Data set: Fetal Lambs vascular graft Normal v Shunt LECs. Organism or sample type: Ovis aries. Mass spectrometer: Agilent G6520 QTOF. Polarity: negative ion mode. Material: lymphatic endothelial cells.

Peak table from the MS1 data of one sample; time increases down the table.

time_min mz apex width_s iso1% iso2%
10.89 1072.901 1.6e3 22 - -
10.89 273.630 1.4e3 8 - -
10.89 691.953 1.3e3 52 - -
10.91 1010.008 1.9e3 25 - -
10.91 950.923 1.8e3 36 65 -
10.93 774.934 2.4e3 42 - -
10.93 606.002 2.1e3 63 - -
10.93 562.986 1.7e3 57 - -
10.93 712.945 1.5e3 35 - -
10.93 697.981 1.5e3 25 - -
10.93 761.932 1.3e3 33 - -
10.93 471.030 1.2e3 6 - -
10.94 739.983 1.8e3 13 - -
10.94 479.978 1.5e3 65 - -
10.94 814.918 1.5e3 32 - -
10.94 780.939 1.4e3 12 - -
10.94 1030.889 1.3e3 13 - -
10.94 716.926 1.2e3 9 - -
10.96 768.984 2.4e3 39 - -
10.96 804.934 1.6e3 54 - -
10.96 910.920 1.5e3 63 - -
10.96 572.953 1.5e3 16 - -
10.96 758.931 1.5e3 15 - -
10.96 885.942 1.3e3 47 - -
10.96 708.934 1.3e3 12 - -
10.98 908.913 1.9e3 41 - -
10.98 928.951 1.5e3 15 - -
10.99 1052.984 2.1e3 8 - -
10.99 207.007 1.9e3 27 - -
10.99 754.962 1.6e3 11 68 -
10.99 625.940 1.3e3 37 - -
10.99 773.918 1.3e3 15 - -
10.99 1120.952 1.3e3 11 - -
11.01 135.030 2.3e3 38 - -
11.01 976.901 1.7e3 70 - -
11.01 763.961 1.7e3 8 - -
11.01 746.918 1.6e3 39 - -
11.01 702.014 1.6e3 7 - -
11.01 817.931 1.4e3 41 - -
11.03 734.932 3.9e3 68 - -
11.03 207.068 3.2e3 77 - -
11.03 577.000 3.0e3 65 - -
11.03 640.940 1.6e3 28 - -
11.04 510.018 1.5e3 16 - -
11.04 716.037 1.4e3 23 - -
11.06 157.123 2.5e3 133 - -
11.08 856.934 2.7e3 71 - -
11.08 842.928 2.3e3 41 - -
11.08 1034.935 1.6e3 25 - -
11.08 715.945 1.2e3 13 - -
11.09 874.961 3.1e3 25 - -
11.09 176.051 2.3e3 41 - -
11.09 970.975 2.3e3 17 - -
11.09 292.008 2.0e3 34 - -
11.09 913.928 1.2e3 21 - -
11.11 398.985 2.7e3 75 - -
11.11 300.961 2.2e3 11 - -
11.11 397.975 1.8e3 74 - -
11.11 1040.035 1.8e3 78 - -
11.11 758.919 1.7e3 7 - -
11.11 828.919 1.7e3 55 - -
11.11 244.965 1.5e3 9 - -
11.11 992.893 1.4e3 29 - -
11.11 1030.878 1.3e3 6 - -
11.13 860.963 2.6e3 20 - -
11.13 653.936 1.3e3 48 - -
11.14 668.959 3.9e3 70 - -
11.14 706.947 3.1e3 51 - -
11.14 775.933 1.4e3 13 - -
11.14 1086.906 1.3e3 20 - -
11.14 794.942 1.2e3 10 - -
11.16 683.968 1.7e3 42 - -
11.16 780.928 1.4e3 13 - -
11.16 533.984 1.4e3 72 - -
11.19 902.983 1.8e3 15 - -
11.19 926.951 1.7e3 21 - -
11.19 984.981 1.3e3 12 - -
11.19 599.952 1.3e3 32 - -
11.19 474.932 1.2e3 11 - -
11.21 672.970 1.7e3 11 - -
11.21 994.936 1.5e3 10 - -
11.21 1048.916 1.3e3 9 - -
11.23 480.988 2.8e3 76 - -
11.23 840.904 2.2e3 38 - -
11.23 270.941 1.4e3 5 - -
11.23 1038.934 1.4e3 5 - -
11.24 774.925 2.9e3 31 44 -
11.24 846.962 2.0e3 19 - -
11.24 444.981 1.3e3 20 - -
11.24 741.940 1.3e3 14 - -
11.26 942.941 1.6e3 9 - -
11.26 855.943 1.4e3 19 - -
11.26 620.012 1.3e3 10 - -
11.28 782.988 2.1e3 15 - -
11.28 192.995 1.5e3 14 - -
11.29 464.961 4.2e3 74 - -
11.29 722.937 1.6e3 60 - -
11.29 707.945 1.3e3 9 - -
11.31 654.943 2.2e3 13 - -
11.31 760.929 1.9e3 31 - -
11.31 572.946 1.8e3 21 - -
11.31 679.928 1.3e3 20 - -
11.33 842.919 1.9e3 18 - -
11.33 936.908 1.8e3 18 - -
11.33 693.931 1.4e3 21 - -
11.33 732.911 1.4e3 55 - -
11.33 784.911 1.3e3 11 - -
11.34 248.990 3.4e3 31 - -
11.34 880.893 1.6e3 18 - -
11.34 814.898 1.5e3 11 - -
11.34 662.912 1.3e3 13 - -
11.36 324.094 2.8e3 21 - -
11.36 207.004 1.8e3 19 - -
11.36 693.941 1.3e3 10 - -
11.38 245.042 2.5e3 12 - -
11.39 316.983 2.5e3 82 - -
11.39 760.916 2.1e3 18 - -
11.39 908.899 2.0e3 11 - -
11.39 820.990 2.0e3 9 - -
11.39 818.933 1.5e3 20 - -
11.39 948.880 1.4e3 13 - -
11.39 804.913 1.4e3 8 - -
11.39 773.910 1.3e3 19 - -
11.41 798.889 1.6e3 20 - -
11.41 763.948 1.3e3 18 - -
11.43 248.986 3.5e3 11 - -
11.43 812.895 1.9e3 29 - -
11.43 765.969 1.4e3 7 - -
11.43 166.995 1.2e3 30 - -
11.44 652.929 3.8e3 74 - -
11.44 706.941 3.4e3 21 - -
11.44 225.100 2.7e3 20 - -
11.44 832.941 1.5e3 7 - -
11.44 678.919 1.5e3 28 - -
11.46 692.925 2.3e3 52 - -
11.46 826.910 2.0e3 67 - -
11.46 784.892 1.5e3 14 - -
11.48 586.957 3.8e3 73 - -
11.48 704.917 2.0e3 48 - -
11.48 572.940 1.9e3 18 - -
11.48 786.921 1.8e3 66 - -
11.48 678.905 1.6e3 14 - -
11.48 707.935 1.3e3 12 - -
11.48 664.905 1.3e3 10 - -
11.48 255.107 1.3e3 14 - -
11.49 504.959 3.2e3 65 - -
11.49 744.904 2.3e3 37 - -
11.49 772.907 2.2e3 21 - -
11.49 716.891 1.6e3 7 - -
11.51 624.928 3.8e3 56 - -
11.51 690.900 2.8e3 10 - -
11.51 610.917 2.4e3 36 - -
11.53 638.937 3.4e3 68 - -
11.53 422.949 2.7e3 65 - -
11.53 730.891 2.3e3 10 36 -
11.53 676.888 2.0e3 16 - -
11.53 252.904 1.6e3 10 - -
11.53 796.871 1.6e3 8 - -
11.53 634.887 1.4e3 7 - -
11.53 836.852 1.4e3 15 - -
11.54 652.918 2.4e3 26 - -
11.54 648.887 2.1e3 43 - -
11.54 99.006 2.0e3 196 - -
11.54 596.900 1.7e3 38 - -
11.54 754.855 1.4e3 6 - -
11.56 300.958 4.0e3 43 - -
11.56 598.953 3.9e3 111 - -
11.56 570.925 3.3e3 56 - -
11.56 608.902 3.1e3 11 - -
11.56 594.886 2.3e3 42 - -
11.56 686.871 1.9e3 7 - -
11.56 634.876 1.5e3 34 - -
11.58 556.939 3.7e3 56 - -
11.58 662.900 2.4e3 44 - -
11.58 700.857 1.4e3 8 - -
11.58 258.939 1.4e3 9 - -
11.58 162.972 1.3e3 6 - -
11.59 488.921 3.0e3 56 - -
11.59 622.912 3.0e3 33 - -
11.59 580.899 2.8e3 54 - -
11.59 604.879 1.6e3 7 - -
11.59 758.884 1.4e3 10 - -
11.59 768.857 1.4e3 13 - -
11.59 620.869 1.3e3 6 - -
11.61 406.922 2.7e3 53 - -
11.61 632.865 2.5e3 9 - -
11.61 714.854 1.7e3 25 - -
11.61 131.083 1.6e3 17 - -
11.61 514.893 1.4e3 46 - -
11.61 552.876 1.3e3 51 - -
11.61 309.101 1.2e3 13 - -
11.61 738.833 1.2e3 5 - -
11.63 542.925 4.0e3 51 - -
11.63 340.951 2.2e3 16 - -
11.63 672.852 1.6e3 35 - -
11.63 390.100 1.4e3 33 - -
11.63 772.885 1.4e3 7 - -
11.63 844.783 1.2e3 6 - -
11.64 574.821 1.8e3 9 - -
11.64 628.840 1.5e3 8 - -
11.64 1015.991 1.5e3 19 - -
11.66 221.017 3.6e3 30 - -
11.66 528.912 2.4e3 27 - -
11.66 690.888 2.0e3 9 - -
11.68 604.864 2.1e3 42 - -
11.68 686.862 1.7e3 44 - -
11.68 1010.023 1.6e3 56 - -
11.68 551.026 1.5e3 38 - -
11.68 946.728 1.4e3 13 - -
11.68 884.770 1.3e3 25 - -
11.69 195.054 2.6e3 8 - -
11.69 340.948 2.0e3 34 - -
11.69 324.924 1.9e3 10 - -
11.69 614.834 1.3e3 8 - -
11.71 526.897 3.9e3 52 - -
11.71 406.918 3.0e3 24 - -
11.71 329.988 2.2e3 114 - -
11.71 720.787 1.5e3 11 - -
11.71 538.849 1.5e3 23 - -
11.71 710.831 1.4e3 41 - -
11.71 752.815 1.3e3 6 - -
11.71 800.771 1.3e3 11 - -
11.73 540.909 3.7e3 62 - -
11.73 512.882 2.2e3 51 - -
11.73 364.906 1.7e3 35 - -
11.73 882.764 1.3e3 14 - -
11.73 696.820 1.3e3 32 - -
11.74 190.955 4.0e3 64 - -
11.74 218.948 2.4e3 57 - -
11.74 218.980 1.9e3 17 - -
11.74 586.949 1.7e3 13 - -
11.74 734.797 1.6e3 9 - -
11.74 656.835 1.5e3 13 - -
11.74 1066.667 1.3e3 32 - -
11.74 1012.695 1.3e3 22 - -
11.74 908.736 1.3e3 18 - -
11.74 166.995 1.3e3 26 - -
11.74 620.855 1.3e3 34 - -
11.74 892.726 1.3e3 9 - -
11.76 564.873 3.0e3 51 - -
11.76 158.046 2.2e3 19 - -
11.76 206.999 2.0e3 12 - -
11.76 333.058 1.4e3 13 - -
11.76 974.722 1.3e3 40 - -
11.76 1052.680 1.3e3 12 - -
11.78 382.968 3.0e3 45 - -
11.78 484.885 2.7e3 61 - -
11.78 446.910 2.5e3 52 - -
11.78 566.887 2.3e3 48 - -
11.78 932.711 1.8e3 33 - -
11.78 1186.644 1.5e3 38 - -
11.78 1080.680 1.5e3 40 - -
11.78 1144.634 1.5e3 36 - -
11.78 816.788 1.3e3 27 - -
11.78 1056.675 1.3e3 14 - -
11.78 1116.647 1.2e3 21 - -
11.79 694.798 1.5e3 35 - -
11.81 468.855 3.4e3 47 - -
11.81 495.000 1.8e3 39 - -
11.81 590.853 1.6e3 29 - -
11.81 771.743 1.5e3 16 - -
11.81 244.966 1.5e3 36 - -
11.81 173.006 1.4e3 23 - -
11.81 950.712 1.3e3 6 - -
11.83 458.908 3.9e3 126 - -
11.83 970.686 3.0e3 39 - -
11.83 430.880 1.9e3 57 - -
11.83 536.846 1.5e3 16 - -
11.83 802.771 1.4e3 20 - -
11.84 474.937 4.6e3 52 - -
11.84 498.898 2.9e3 66 - -
11.84 574.819 2.5e3 45 - -
11.84 998.680 1.9e3 37 - -
11.84 844.752 1.8e3 10 - -
11.84 670.835 1.6e3 33 - -
11.84 668.772 1.5e3 33 - -
11.84 942.700 1.3e3 34 - -
11.84 988.720 1.2e3 20 - -
11.84 1162.651 1.2e3 25 - -
11.86 176.055 4.4e3 26 - -
11.86 378.921 4.2e3 66 - -
11.86 1036.654 3.3e3 39 32 -
11.86 864.724 2.8e3 35 - -
11.86 255.108 1.4e3 23 - -
11.88 198.038 3.1e3 20 - -
11.88 588.835 2.4e3 53 - -
11.88 540.819 2.1e3 46 - -
11.88 1172.631 1.3e3 30 - -
11.89 550.860 2.9e3 54 - -
11.89 628.830 2.0e3 30 - -
11.89 470.868 1.6e3 47 - -
11.89 939.782 1.5e3 18 - -
11.89 906.725 1.4e3 33 - -
11.89 1052.694 1.3e3 22 - -
11.91 444.893 4.2e3 60 - -
11.91 131.082 2.4e3 34 - -
11.91 685.776 2.1e3 32 - -
11.91 825.735 1.9e3 40 - -
11.91 247.984 1.8e3 61 - -
11.91 324.926 1.7e3 14 - -
11.91 734.799 1.5e3 18 - -
11.93 248.981 4.1e3 28 - -
11.93 522.863 2.2e3 45 - -
11.93 195.084 2.0e3 24 - -
11.93 456.839 1.7e3 44 - -
11.93 1038.673 1.6e3 37 - -
11.93 738.789 1.5e3 26 - -
11.93 316.983 1.3e3 25 - -
11.93 946.711 1.3e3 26 - -
11.94 242.962 2.4e3 34 - -
11.94 579.811 1.9e3 39 - -
11.94 791.740 1.5e3 29 - -
11.94 1142.624 1.5e3 27 - -
11.94 800.761 1.3e3 18 - -
11.96 646.869 1.8e3 28 - -
11.96 706.977 1.6e3 20 - -
11.96 984.696 1.5e3 26 - -
11.96 668.782 1.4e3 13 - -
11.96 983.682 1.3e3 24 - -
11.98 434.856 1.9e3 44 - -
11.98 771.748 1.4e3 11 - -
11.99 508.848 2.1e3 52 - -
11.99 218.982 1.9e3 23 - -
11.99 162.966 1.7e3 43 - -
11.99 559.816 1.7e3 39 - -
11.99 398.983 1.2e3 20 - -
12.01 324.093 4.4e3 22 - -
12.01 367.881 2.4e3 43 - -
12.01 840.756 1.7e3 38 - -
12.03 632.826 2.3e3 8 - -
12.03 738.777 1.7e3 17 - -
12.03 324.921 1.6e3 19 - -
12.03 613.804 1.5e3 38 - -
12.03 666.938 1.5e3 14 - -
12.04 248.978 4.5e3 74 - -
12.04 758.757 2.5e3 43 - -
12.04 665.780 2.2e3 35 - -
12.04 528.912 2.1e3 19 - -
12.04 614.816 1.8e3 32 - -
12.06 263.020 3.0e3 9 - -
12.06 646.785 2.1e3 16 - -
12.06 622.903 1.8e3 19 - -
12.09 652.791 2.2e3 21 - -
12.09 546.965 1.3e3 21 - -
12.11 154.947 2.9e3 49 - -
12.11 207.006 2.1e3 9 - -
12.11 516.858 1.4e3 54 - -
12.11 258.938 1.4e3 5 - -
12.14 864.731 1.9e3 15 - -
12.14 708.302 1.3e3 9 - -
12.16 826.737 1.7e3 18 - -
12.16 364.908 1.4e3 27 - -
12.18 283.262 3.1e3 13 - -
12.18 549.358 1.7e3 15 - -
12.18 193.033 1.4e3 9 - -
12.19 221.016 4.0e3 25 - -
12.19 461.953 1.3e3 9 - -
12.19 781.282 1.3e3 19 - -
12.21 234.999 1.5e3 14 - -
12.21 258.935 1.4e3 9 - -
12.21 519.987 1.3e3 5 - -
12.23 172.957 2.6e3 52 - -
12.23 198.968 1.6e3 6 - -
12.23 464.978 1.6e3 9 - -
12.23 244.964 1.5e3 19 - -
12.23 570.939 1.4e3 5 - -
12.24 761.289 1.2e3 16 - -
12.26 525.910 3.1e3 11 - -
12.26 300.965 2.6e3 7 - -
12.26 333.059 2.1e3 13 - -
12.28 207.003 2.4e3 6 - -
12.28 560.979 1.8e3 8 - -
12.28 662.899 1.4e3 11 - -
12.31 600.970 1.5e3 8 - -
12.31 717.881 1.4e3 13 - -
12.31 414.027 1.3e3 9 - -
12.33 770.837 1.3e3 4 - -
12.33 666.923 1.3e3 9 - -
12.34 124.016 1.3e3 14 - -
12.34 708.311 1.3e3 11 - -
12.36 644.865 1.4e3 6 - -
12.38 501.952 1.9e3 16 - -
12.38 614.985 1.7e3 14 - -
12.41 436.963 3.7e3 33 - -
12.41 341.980 3.3e3 29 - -
12.41 556.945 2.5e3 18 - -
12.41 116.072 2.1e3 327 - -
12.41 477.988 2.1e3 29 - -
12.41 423.981 2.0e3 30 - -
12.41 750.824 1.8e3 18 - -
12.41 1121.704 1.5e3 20 - -
12.41 569.931 1.4e3 33 - -
12.41 662.908 1.3e3 13 - -
12.41 327.999 1.3e3 16 - -
12.43 147.046 4.1e3 7 - -
12.43 516.930 4.1e3 6 - -
12.43 359.031 4.1e3 6 - -
12.43 436.946 3.4e3 6 - -
12.43 460.906 3.3e3 6 - -
12.43 332.020 3.3e3 6 - -
